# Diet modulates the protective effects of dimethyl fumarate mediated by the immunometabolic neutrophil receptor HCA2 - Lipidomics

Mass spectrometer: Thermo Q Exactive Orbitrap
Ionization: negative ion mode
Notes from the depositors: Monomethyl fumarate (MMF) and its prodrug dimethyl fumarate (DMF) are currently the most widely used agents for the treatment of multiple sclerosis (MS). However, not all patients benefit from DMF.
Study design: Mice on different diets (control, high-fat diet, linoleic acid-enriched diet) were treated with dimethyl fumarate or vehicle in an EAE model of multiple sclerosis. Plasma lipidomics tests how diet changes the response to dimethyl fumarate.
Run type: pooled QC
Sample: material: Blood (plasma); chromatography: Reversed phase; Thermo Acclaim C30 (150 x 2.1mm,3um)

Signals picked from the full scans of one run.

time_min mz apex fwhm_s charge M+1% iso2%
3.89 327.233 1.6e5 6 - - -
3.89 1499.649 1.3e5 7 - - -
3.89 841.314 1.2e5 7 1 35 -
3.89 748.363 1.0e5 7 - - -
3.89 1285.656 9.3e4 8 - - -
3.89 766.307 8.9e4 7 - - -
3.89 762.294 8.9e4 9 - - -
3.89 1044.274 7.9e4 7 - - -
3.89 834.294 6.7e4 7 - - -
3.89 1567.635 6.7e4 7 - - -
3.89 957.329 6.1e4 7 - - -
3.89 816.350 6.0e4 7 - - -
3.89 1112.262 5.2e4 7 - - -
3.89 373.311 3.1e4 14 - - -
3.95 1364.677 3.6e5 22 1 45 -
3.95 736.273 3.4e5 12 - - -
3.95 1432.666 2.5e5 18 - - -
3.95 1217.670 2.2e5 20 1 71 -
3.95 339.199 1.4e5 51 - - -
3.95 668.286 1.2e5 18 - - -
3.97 2342.395 5.3e5 9 1 130 106
3.97 1887.035 3.9e5 15 1 104 75
3.97 1390.721 3.7e5 12 1 38 -
3.97 1149.683 3.2e5 12 1 49 71
3.97 1203.737 2.9e5 10 1 47 -
3.97 1243.672 2.6e5 10 1 82 -
3.97 1135.750 2.5e5 14 1 79 -
3.97 1175.687 2.4e5 16 1 86 -
3.97 1956.024 2.2e5 12 - - -
3.97 1221.678 2.2e5 12 1 70 -
3.97 1108.713 2.1e5 12 - - -
3.97 867.359 2.1e5 16 - - -
3.97 1458.707 2.1e5 16 - - -
3.97 1289.666 2.0e5 16 1 70 -
3.97 626.321 2.0e5 23 - - -
3.97 1259.633 1.9e5 18 - - -
3.97 698.319 1.9e5 12 - - -
3.97 680.375 1.6e5 20 - - -
3.97 1309.701 1.6e5 12 - - -
3.97 1312.672 1.2e5 20 - - -
3.97 653.262 1.1e5 16 - - -
4.02 2799.773 5.8e5 9 1 74 -
4.02 1081.696 5.2e5 12 1 44 37
4.02 558.332 4.9e5 12 - - -
4.02 2866.740 4.5e5 9 - - -
4.02 2410.383 3.5e5 9 1 104 -
4.02 1105.740 3.1e5 13 1 91 -
4.02 509.288 3.1e5 11 - - -
4.02 1241.714 2.8e5 13 - - -
4.02 585.351 2.7e5 12 - - -
4.02 1674.050 2.3e5 10 - - -
4.02 1271.723 2.3e5 11 - - -
4.02 1173.729 2.2e5 12 - - -
4.02 1063.690 1.7e5 10 - - -
4.02 560.329 1.6e5 12 - - -
4.02 935.346 1.4e5 14 - - -
4.02 816.538 1.3e5 16 - - -
4.02 419.255 1.1e5 15 - - -
4.02 651.368 1.1e5 16 - - -
4.04 1061.679 3.8e5 7 - - -
4.04 1527.032 3.4e5 10 - - -
4.04 371.220 3.0e5 7 - - -
4.04 1185.727 2.3e5 12 - - -
4.04 849.515 2.2e5 7 - - -
4.04 293.175 2.1e5 23 - - -
4.04 1190.643 1.8e5 12 1 104 -
4.04 1742.036 1.6e5 15 - - -
4.04 405.189 1.6e5 18 - - -
4.04 1339.711 1.3e5 20 - - -
4.04 465.358 9.0e4 14 - - -
4.10 1071.660 3.7e5 13 - - -
4.10 1431.660 2.3e5 23 - - -
4.10 1311.659 1.6e5 16 - - -
4.10 309.279 1.1e5 16 - - -
4.13 548.296 3.9e5 14 - - -
4.13 1139.648 2.6e5 5 - - -
4.13 773.328 2.4e5 25 - - -
4.13 616.284 1.5e5 7 - - -
4.13 713.130 1.4e5 7 - - -
4.13 537.415 1.3e5 7 - - -
4.13 694.308 9.5e4 7 - - -
4.16 840.312 3.3e5 27 - - -
4.16 908.299 2.8e5 7 - - -
4.16 976.288 2.1e5 10 - - -
4.16 279.233 9.5e4 7 - - -
4.16 638.404 7.6e4 7 - - -
4.16 752.260 6.9e4 7 - - -
4.16 952.327 6.9e4 5 - - -
4.16 1112.262 6.8e4 8 - - -
4.16 854.328 6.1e4 10 - - -
4.16 578.383 5.5e4 7 - - -
4.16 789.313 5.2e4 7 - - -
4.16 922.317 5.0e4 8 - - -
4.16 1003.334 4.9e4 7 - - -
4.16 966.259 4.8e4 8 - - -
4.16 978.290 4.0e4 7 - - -
4.18 1044.275 9.1e4 10 - - -
4.18 620.394 4.3e4 8 - - -
4.18 409.311 3.3e4 10 - - -
4.18 364.211 3.1e4 6 - - -
